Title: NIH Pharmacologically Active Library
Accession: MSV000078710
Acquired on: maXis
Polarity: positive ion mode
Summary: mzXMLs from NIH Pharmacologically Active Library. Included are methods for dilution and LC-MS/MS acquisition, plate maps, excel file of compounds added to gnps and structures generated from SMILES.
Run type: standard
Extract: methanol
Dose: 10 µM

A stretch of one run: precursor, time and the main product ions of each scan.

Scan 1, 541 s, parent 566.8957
[90.9751,17]
[101.0607,17]
[158.9650,100]
[226.9538,62]
[262.8665,20]
[273.1360,19]
[293.1667,22]
[293.8896,19]
[298.1803,19]
[311.3009,18]
[350.1439,20]
[352.9912,17]
[360.1732,17]
[441.2273,17]
[538.6727,19]
[544.8153,17]
[563.3717,61]
[563.4146,28]
[564.2317,23]
[564.3777,29]
[565.3396,23]
[565.3881,31]

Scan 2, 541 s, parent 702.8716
[129.9874,22]
[175.1186,28]
[177.1180,15]
[186.1297,26]
[194.9645,16]
[226.9539,100]
[243.9368,27]
[281.0105,18]
[292.9657,16]
[300.0598,22]
[423.3804,16]
[491.2403,16]
[521.3217,19]
[552.8489,20]
[553.4106,15]
[602.5688,17]
[645.3527,26]
[645.3936,27]
[671.9268,16]
[699.4722,15]
[699.9583,26]
[700.4664,31]

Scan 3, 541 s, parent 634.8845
[90.9813,15]
[108.0834,16]
[133.0665,18]
[158.9680,16]
[192.0161,16]
[214.0778,19]
[223.1200,15]
[226.9546,100]
[273.1656,15]
[296.9032,16]
[315.1946,23]
[318.1484,15]
[331.1979,16]
[332.0750,15]
[347.3600,18]
[362.9358,18]
[383.2901,16]
[387.2787,16]
[409.1756,15]
[410.1797,16]
[513.3950,16]
[632.5629,16]

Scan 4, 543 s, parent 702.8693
[90.9768,15]
[121.8786,17]
[136.0816,17]
[158.9632,75]
[173.0774,16]
[226.9527,100]
[227.9709,17]
[265.9615,19]
[295.8955,17]
[311.0702,17]
[329.1904,17]
[383.1962,18]
[474.2993,16]
[531.3204,17]
[541.8410,20]
[645.3747,24]
[646.3638,25]
[683.2354,16]
[699.4448,21]
[700.4619,28]
[700.5845,19]
[700.7598,19]

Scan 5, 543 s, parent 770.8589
[84.9674,13]
[108.0828,12]
[130.0099,13]
[158.9642,46]
[166.0908,13]
[216.9233,12]
[226.0427,10]
[226.9525,100]
[233.1658,11]
[265.9672,12]
[281.0569,10]
[294.9326,20]
[335.2120,13]
[362.9257,36]
[363.9447,13]
[459.5444,13]
[538.0118,14]
[605.4344,12]
[685.3909,13]
[738.5131,12]
[741.1332,11]
[768.9685,12]

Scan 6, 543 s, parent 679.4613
[98.0186,21]
[129.9914,17]
[174.1138,18]
[185.0855,18]
[216.9145,17]
[228.1061,22]
[230.9223,19]
[254.9055,17]
[270.9803,18]
[308.2404,22]
[383.1408,21]
[389.2745,19]
[396.0301,17]
[439.2030,23]
[440.2041,33]
[495.2520,38]
[496.2713,23]
[551.3265,28]
[607.3860,18]
[677.4595,30]
[677.5197,17]
[679.4552,100]

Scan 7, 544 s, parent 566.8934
[140.9489,21]
[158.9647,98]
[161.0181,23]
[174.0691,22]
[196.8613,26]
[203.1633,25]
[226.9518,100]
[227.1991,22]
[228.9756,21]
[264.1488,23]
[283.2685,34]
[310.2948,21]
[312.3280,22]
[330.2274,22]
[366.9121,21]
[402.1410,21]
[523.3609,24]
[563.3874,28]
[564.3802,40]
[564.5192,27]
[564.8456,26]
[565.3583,26]

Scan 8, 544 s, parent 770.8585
[52.9485,21]
[92.0951,18]
[109.0764,23]
[158.9626,36]
[198.2124,20]
[221.1205,24]
[226.9530,100]
[228.9537,20]
[252.8663,20]
[263.0759,19]
[265.9698,20]
[294.9376,21]
[329.8622,23]
[362.9257,41]
[420.8524,19]
[422.8844,21]
[487.8312,24]
[536.9826,26]
[711.0218,25]
[734.9420,25]
[767.7821,28]
[769.0345,21]

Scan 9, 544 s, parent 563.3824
[124.0834,40]
[158.9669,87]
[184.8824,39]
[204.2257,31]
[226.9538,100]
[237.1210,33]
[253.8769,34]
[260.2043,32]
[262.8500,31]
[351.1534,29]
[392.2250,36]
[415.7889,39]
[514.8428,33]
[519.3414,36]
[521.3994,34]
[522.3802,31]
[523.3587,32]
[524.4017,35]
[549.1340,44]
[561.0207,33]
[561.3263,43]
[561.4030,86]

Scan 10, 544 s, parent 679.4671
[158.9669,34]
[187.1708,26]
[215.1417,26]
[221.0465,26]
[251.0593,34]
[252.2559,31]
[273.7049,26]
[320.8659,26]
[364.7804,27]
[384.1371,27]
[390.3314,26]
[419.2660,25]
[439.2019,100]
[490.5825,25]
[495.2671,62]
[496.2778,47]
[551.3248,83]
[552.3278,33]
[607.3876,38]
[608.3828,29]
[676.5562,27]
[677.4344,41]

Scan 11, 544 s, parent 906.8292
[128.9500,24]
[158.9680,52]
[226.9539,100]
[242.9301,24]
[245.1376,23]
[259.9026,27]
[294.9320,24]
[298.8607,23]
[320.8766,27]
[341.0104,22]
[362.9264,35]
[430.9153,26]
[496.8355,24]
[500.8629,24]
[522.2756,24]
[541.2341,23]
[571.3920,26]
[701.9599,23]
[746.7188,22]
[838.8463,28]
[903.5875,41]
[904.9485,23]

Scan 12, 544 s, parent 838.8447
[158.9635,31]
[173.0805,17]
[186.1185,21]
[226.9491,100]
[294.9446,19]
[324.9035,16]
[349.8529,16]
[362.9189,33]
[364.8830,18]
[430.9119,20]
[440.8755,15]
[455.6656,19]
[473.9828,23]
[512.6749,21]
[545.7068,18]
[583.9053,18]
[591.3594,17]
[601.3325,16]
[630.7922,16]
[699.9734,18]
[742.9491,17]
[808.0528,18]

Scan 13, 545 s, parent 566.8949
[158.9625,100]
[187.1544,33]
[197.8175,33]
[213.1670,32]
[226.9519,80]
[227.2051,26]
[253.1924,40]
[281.0534,31]
[312.3210,29]
[317.9385,27]
[337.2848,33]
[378.8681,27]
[428.2465,31]
[492.7979,29]
[520.3851,28]
[523.3873,29]
[551.3422,28]
[563.3187,37]
[563.3898,44]
[564.3738,63]
[564.4530,32]
[565.3792,55]

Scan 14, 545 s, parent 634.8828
[90.9793,26]
[144.9272,26]
[156.9577,25]
[158.0142,30]
[158.9634,73]
[173.0779,28]
[184.8878,30]
[205.1539,24]
[219.7759,30]
[226.9515,100]
[265.9646,30]
[287.1285,28]
[293.1595,24]
[296.8993,26]
[299.2565,34]
[310.3053,24]
[313.1974,26]
[347.1555,26]
[362.9390,24]
[376.8323,33]
[428.3783,33]
[596.4667,24]

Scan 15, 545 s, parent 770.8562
[98.0738,24]
[108.0856,23]
[109.0793,27]
[123.1121,26]
[129.9895,24]
[158.9643,52]
[225.9558,27]
[226.0336,24]
[226.9510,100]
[242.9301,28]
[269.0329,22]
[269.1765,22]
[294.7872,26]
[298.9055,23]
[365.2404,22]
[435.3059,22]
[442.8753,28]
[507.9745,23]
[557.5893,23]
[664.9944,24]
[757.1042,22]
[767.5310,28]

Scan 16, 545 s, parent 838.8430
[106.9503,15]
[127.0810,14]
[156.9877,17]
[158.9856,13]
[226.9507,100]
[265.9600,16]
[273.1388,14]
[287.0914,13]
[289.2097,14]
[362.9296,21]
[430.9073,16]
[432.9091,13]
[439.2931,13]
[570.3696,15]
[576.3935,14]
[604.3817,20]
[635.8910,13]
[679.1003,13]
[700.4526,16]
[725.8303,15]
[736.3455,14]
[837.3135,14]

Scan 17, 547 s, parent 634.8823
[128.9589,30]
[129.9893,27]
[158.9673,42]
[159.9640,25]
[184.8991,25]
[185.8931,23]
[202.9844,20]
[226.9494,100]
[275.0860,25]
[283.2697,20]
[293.8480,22]
[309.2891,22]
[312.1976,36]
[327.8552,30]
[376.0876,31]
[393.4278,21]
[479.9416,22]
[535.3599,24]
[563.4174,25]
[569.3856,33]
[590.4299,30]
[631.3516,33]

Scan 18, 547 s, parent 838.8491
[97.1024,26]
[117.0902,27]
[129.9893,32]
[158.9629,62]
[173.1196,25]
[212.9767,28]
[217.1370,31]
[226.9523,100]
[227.9525,45]
[234.9437,27]
[342.7564,31]
[362.9220,31]
[364.9853,26]
[463.9488,26]
[532.3754,33]
[542.8275,25]
[566.8429,29]
[628.4544,25]
[636.4929,26]
[669.9249,26]
[680.4542,27]
[699.4883,27]

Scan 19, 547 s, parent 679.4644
[96.1126,14]
[135.0017,18]
[186.9147,14]
[226.9522,19]
[229.0988,14]
[258.1566,17]
[282.8947,15]
[327.3185,14]
[346.6622,17]
[366.9271,14]
[383.1422,24]
[418.8663,16]
[419.3390,14]
[439.2021,69]
[441.2011,14]
[495.2639,37]
[551.3253,34]
[552.3444,18]
[607.3937,21]
[620.3777,14]
[677.4563,19]
[679.4612,100]

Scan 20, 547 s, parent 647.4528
[149.0605,27]
[158.9646,47]
[193.0485,54]
[199.1155,31]
[211.0572,26]
[216.8937,27]
[222.1217,28]
[242.0094,27]
[243.1254,31]
[248.9412,27]
[310.3120,30]
[353.3831,29]
[418.3329,32]
[423.1975,31]
[458.0347,27]
[480.2206,27]
[480.2789,29]
[537.2748,30]
[588.4102,34]
[645.1738,38]
[645.4910,27]
[647.4431,100]

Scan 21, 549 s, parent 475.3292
[121.1040,12]
[129.9916,16]
[132.9950,13]
[133.1006,12]
[159.1193,18]
[175.0681,13]
[184.8920,20]
[198.1169,13]
[250.1737,16]
[252.8788,12]
[309.7934,13]
[325.8043,10]
[331.1718,14]
[343.1176,16]
[347.1849,12]
[348.1460,17]
[383.2035,16]
[400.8286,11]
[458.3712,12]
[472.4887,10]
[473.2244,12]
[475.3257,100]

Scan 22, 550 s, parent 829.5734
[91.1103,43]
[121.0669,41]
[175.1131,42]
[222.0922,39]
[226.9463,45]
[232.8042,51]
[242.1118,41]
[259.1588,39]
[278.1182,46]
[302.1833,46]
[515.7373,46]
[530.3848,42]
[563.5313,47]
[607.4093,41]
[687.4550,52]
[717.4281,46]
[754.4913,71]
[755.4886,100]
[756.4993,75]
[770.5750,39]
[782.2820,39]
[792.8943,53]

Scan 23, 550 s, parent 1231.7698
[137.9710,67]
[191.1068,44]
[219.1803,59]
[238.9111,53]
[420.2976,47]
[467.8068,54]
[555.8846,44]
[601.6985,40]
[640.7484,44]
[664.3684,40]
[761.4366,45]
[818.3879,43]
[889.1994,54]
[941.5515,44]
[1107.6779,43]
[1119.6345,42]
[1157.6764,83]
[1158.6813,100]
[1159.6942,94]
[1184.7789,46]
[1228.9913,44]
[1231.7533,57]

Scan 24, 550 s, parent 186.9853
[98.9639,35]
[116.9569,40]
[116.9763,53]
[117.9707,42]
[118.9662,100]
[123.0370,44]
[126.9621,32]
[130.9625,45]
[132.0672,33]
[142.0497,52]
[144.0803,31]
[150.9522,32]
[155.0536,30]
[159.0868,54]
[169.0768,77]
[170.0970,84]
[171.0780,33]
[171.1074,54]
[172.1078,31]
[173.1145,49]
[174.1111,25]

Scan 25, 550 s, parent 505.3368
[115.0619,26]
[154.8529,36]
[161.0913,28]
[165.8343,26]
[174.0533,23]
[196.0857,30]
[251.1349,40]
[252.1357,30]
[252.8600,23]
[273.9782,30]
[330.8099,28]
[331.1829,32]
[364.0812,35]
[366.0548,30]
[380.7066,26]
[425.1548,25]
[435.2311,34]
[484.2770,40]
[485.1884,24]
[502.3517,26]
[503.3201,37]
[505.3378,100]

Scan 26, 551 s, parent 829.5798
[115.0769,28]
[121.9928,28]
[174.9367,32]
[204.0664,28]
[245.1438,36]
[292.1959,31]
[307.1615,29]
[436.7855,34]
[546.0928,29]
[603.4086,32]
[608.0718,31]
[659.3865,32]
[687.4347,34]
[716.4080,35]
[717.4276,29]
[726.5079,34]
[740.4667,29]
[755.4986,100]
[756.5052,47]
[795.5250,52]
[812.5569,40]
[829.5750,55]

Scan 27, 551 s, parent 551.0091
[96.1030,27]
[115.9632,100]
[117.9566,36]
[119.9570,31]
[120.9640,28]
[140.0736,35]
[162.8441,25]
[216.9438,26]
[255.9074,26]
[259.9187,28]
[301.3640,25]
[305.9662,29]
[313.1904,25]
[319.9397,25]
[358.3921,28]
[376.4535,26]
[386.4601,26]
[441.4901,28]
[452.9677,29]
[454.9352,28]
[507.4096,33]
[528.6308,30]

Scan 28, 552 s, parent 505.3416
[144.9345,78]
[155.0660,68]
[162.9407,68]
[181.8774,100]
[197.1183,64]
[240.8809,62]
[306.8407,78]
[327.2468,90]
[330.1045,64]
[333.9486,80]
[344.2691,80]
[344.7531,70]
[344.8270,80]
[346.9109,60]
[422.2176,62]
[435.7753,58]
[463.2165,90]
[467.3203,54]
[467.3808,42]
[470.2379,66]
[474.3123,50]
[503.3311,82]

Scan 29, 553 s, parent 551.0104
[115.9618,56]
[117.9621,100]
[119.9604,32]
[133.9793,31]
[148.9464,27]
[166.9537,33]
[166.9922,29]
[188.9557,30]
[190.9472,27]
[192.0764,26]
[196.8864,31]
[205.8815,28]
[274.1726,27]
[306.8824,40]
[313.1883,35]
[341.3064,27]
[344.8232,29]
[395.4716,36]
[438.2924,33]
[441.4899,29]
[463.2378,27]
[509.3705,27]

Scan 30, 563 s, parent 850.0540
[144.9870,20]
[199.8914,13]
[240.8807,14]
[250.9361,17]
[267.9955,17]
[289.9139,16]
[326.8542,13]
[348.9635,14]
[471.2004,14]
[473.7441,20]
[563.9717,17]
[618.8668,18]
[620.3232,20]
[625.5191,18]
[633.2083,17]
[672.3121,22]
[686.4221,20]
[718.3904,21]
[749.5652,17]
[807.9995,100]
[808.9745,15]
[809.5577,13]

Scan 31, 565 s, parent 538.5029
[107.9715,63]
[150.9741,55]
[167.9374,61]
[214.9285,100]
[269.8462,52]
[286.8383,52]
[314.9043,61]
[321.8825,62]
[321.9182,77]
[342.9212,57]
[348.9784,67]
[355.8305,64]
[368.9658,61]
[386.4760,68]
[391.1888,52]
[405.2759,57]
[425.3147,60]
[441.4730,58]
[442.4811,58]
[451.9470,54]
[452.8699,56]
[519.2731,58]

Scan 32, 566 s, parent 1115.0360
[59.9277,18]
[148.9780,20]
[178.0301,25]
[194.0339,100]
[194.0953,13]
[195.0404,16]
[196.0322,46]
[202.0188,14]
[204.9971,14]
[466.6667,15]
[511.7809,12]
[567.1797,11]
[789.9882,16]
[873.9944,9]
[874.5770,12]
[902.1842,18]
[922.0208,13]
[923.1197,10]
[935.3019,16]
[1004.8986,11]
[1005.8956,11]
[1030.9644,17]

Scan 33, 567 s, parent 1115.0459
[46.9314,12]
[121.9664,12]
[149.0120,13]
[176.1390,12]
[178.0194,16]
[193.0264,16]
[193.0873,13]
[194.0379,100]
[194.1147,13]
[195.0259,15]
[195.0475,16]
[196.0333,69]
[199.0622,14]
[209.9825,12]
[323.1729,12]
[452.0656,12]
[470.0219,17]
[670.6981,16]
[790.0048,12]
[911.4497,18]
[934.9974,14]
[945.1026,15]

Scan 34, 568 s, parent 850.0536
[219.1714,33]
[277.1001,28]
[402.7997,31]
[434.9238,26]
[458.3203,27]
[474.2773,30]
[503.6505,31]
[525.1174,33]
[543.9608,29]
[546.7067,26]
[562.9879,26]
[632.9932,34]
[656.8435,34]
[663.6093,29]
[669.1271,43]
[675.9753,27]
[676.1160,33]
[677.9855,28]
[696.0242,36]
[808.0020,100]
[808.9900,26]
[809.9847,28]

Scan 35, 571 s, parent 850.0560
[161.0230,20]
[170.9816,26]
[213.1611,29]
[214.9198,23]
[452.9547,22]
[479.8371,19]
[540.8773,17]
[542.3549,23]
[543.9690,28]
[544.9582,22]
[563.9800,24]
[574.0256,19]
[615.0110,20]
[648.3070,23]
[655.9787,20]
[675.9701,32]
[676.9686,17]
[692.9034,19]
[708.5452,18]
[808.0060,100]
[808.1542,17]
[808.9996,52]

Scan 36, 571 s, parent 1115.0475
[106.9008,14]
[176.0262,15]
[178.0220,14]
[190.0033,15]
[190.8344,12]
[193.0707,14]
[193.1177,11]
[194.0370,100]
[195.0363,9]
[195.9073,14]
[196.0328,46]
[197.0371,12]
[204.0306,21]
[206.0299,12]
[449.1125,10]
[554.5900,9]
[815.7535,15]
[839.6760,12]
[869.4754,9]
[896.5793,9]
[922.5814,11]
[960.4361,9]

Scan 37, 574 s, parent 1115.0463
[50.0494,12]
[80.0132,14]
[107.9798,16]
[143.9680,17]
[149.0193,13]
[174.0218,19]
[176.0281,12]
[177.0330,11]
[192.0158,13]
[194.0359,100]
[195.0376,14]
[196.0340,65]
[197.0372,15]
[204.0209,15]
[211.0626,13]
[657.5784,16]
[719.9067,14]
[740.8836,18]
[825.1945,13]
[921.9855,12]
[1005.2206,13]
[1013.9094,11]

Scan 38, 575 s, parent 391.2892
[98.0225,14]
[123.0304,17]
[149.0227,100]
[149.9407,16]
[190.8730,21]
[193.9013,19]
[194.0399,22]
[206.0986,15]
[206.8822,23]
[230.8768,18]
[240.9272,19]
[286.8217,20]
[287.8608,19]
[297.7951,16]
[301.8616,14]
[309.3524,31]
[312.1556,17]
[330.8787,21]
[336.8244,17]
[345.8403,15]
[360.3313,21]
[389.1212,20]

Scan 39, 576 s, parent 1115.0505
[92.8684,11]
[112.0903,11]
[135.8332,7]
[176.0360,9]
[178.0008,7]
[192.0151,15]
[194.0346,100]
[195.0058,8]
[195.0398,14]
[195.9436,9]
[196.0320,23]
[197.0260,10]
[236.1320,7]
[362.0371,9]
[413.2643,8]
[484.2243,9]
[533.8693,8]
[555.8986,7]
[850.9948,13]
[921.0105,8]
[922.0255,7]
[943.9589,7]

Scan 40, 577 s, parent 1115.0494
[44.9566,13]
[116.9267,17]
[164.9717,12]
[176.0228,21]
[184.8878,13]
[193.9816,14]
[194.0378,100]
[194.9363,14]
[195.0429,16]
[195.8969,12]
[196.0325,51]
[197.0433,17]
[197.0791,13]
[571.8962,16]
[718.9670,18]
[853.5571,12]
[885.5530,12]
[914.3362,13]
[919.5856,14]
[920.1711,13]
[1020.2055,18]
[1091.9556,12]

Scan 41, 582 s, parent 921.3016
[248.9098,13]
[250.9097,13]
[321.9266,36]
[341.9365,15]
[342.9246,15]
[362.9198,13]
[433.9409,16]
[451.9578,14]
[453.9484,30]
[454.9328,22]
[474.9427,13]
[523.9457,12]
[545.9499,28]
[565.9661,31]
[566.9572,12]
[628.8935,12]
[657.9600,15]
[675.9906,13]
[677.9753,75]
[678.9860,25]
[789.9884,100]
[791.0024,33]

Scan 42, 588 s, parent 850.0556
[155.9868,18]
[236.9555,16]
[293.3333,22]
[456.3243,15]
[496.7734,15]
[508.8003,15]
[543.9321,21]
[543.9739,14]
[592.8848,18]
[629.6479,14]
[639.7664,16]
[650.5898,16]
[664.2864,20]
[676.8409,15]
[677.9598,14]
[679.5413,15]
[709.3828,18]
[710.2312,23]
[731.6705,24]
[807.9955,100]
[808.9859,30]
[812.7326,14]

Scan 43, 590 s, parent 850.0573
[107.9694,41]
[274.2615,42]
[328.9561,43]
[356.2137,42]
[417.9506,37]
[427.3490,49]
[431.9902,39]
[461.0087,38]
[537.9838,40]
[543.9738,42]
[544.9769,38]
[562.9360,37]
[563.0966,44]
[582.6650,43]
[631.6520,48]
[655.9876,37]
[656.9864,38]
[675.9880,99]
[712.8909,41]
[807.1702,41]
[808.0023,100]
[809.0094,61]

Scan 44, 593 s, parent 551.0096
[115.9605,100]
[133.9714,20]
[164.9410,20]
[184.9524,27]
[204.9857,20]
[236.9524,25]
[247.9406,17]
[317.9172,20]
[319.9396,20]
[321.9241,20]
[339.2248,18]
[342.8635,21]
[364.3813,24]
[378.8603,18]
[398.8311,22]
[399.8055,17]
[399.9687,19]
[406.7759,19]
[433.9615,23]
[436.4735,21]
[443.0260,17]
[451.4862,21]

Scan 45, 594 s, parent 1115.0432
[60.9225,13]
[174.9761,14]
[181.0033,14]
[194.0357,100]
[195.0559,22]
[196.0291,39]
[196.0718,12]
[197.0456,15]
[206.0328,18]
[212.0004,13]
[333.1707,10]
[572.2200,15]
[582.2760,12]
[598.4514,12]
[625.2109,15]
[741.9240,11]
[787.1435,12]
[787.4060,14]
[829.5797,10]
[921.9772,14]
[943.9835,14]
[1029.8656,13]

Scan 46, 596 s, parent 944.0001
[124.9852,38]
[302.9865,44]
[323.9643,30]
[330.9729,38]
[338.9096,37]
[351.3660,46]
[443.2816,32]
[451.4905,57]
[453.4718,39]
[498.9628,38]
[558.2757,32]
[588.3238,38]
[615.7421,29]
[658.9725,29]
[677.9702,38]
[769.9896,35]
[846.7909,32]
[873.9888,36]
[901.0968,37]
[909.9846,29]
[940.9958,32]
[943.9961,100]
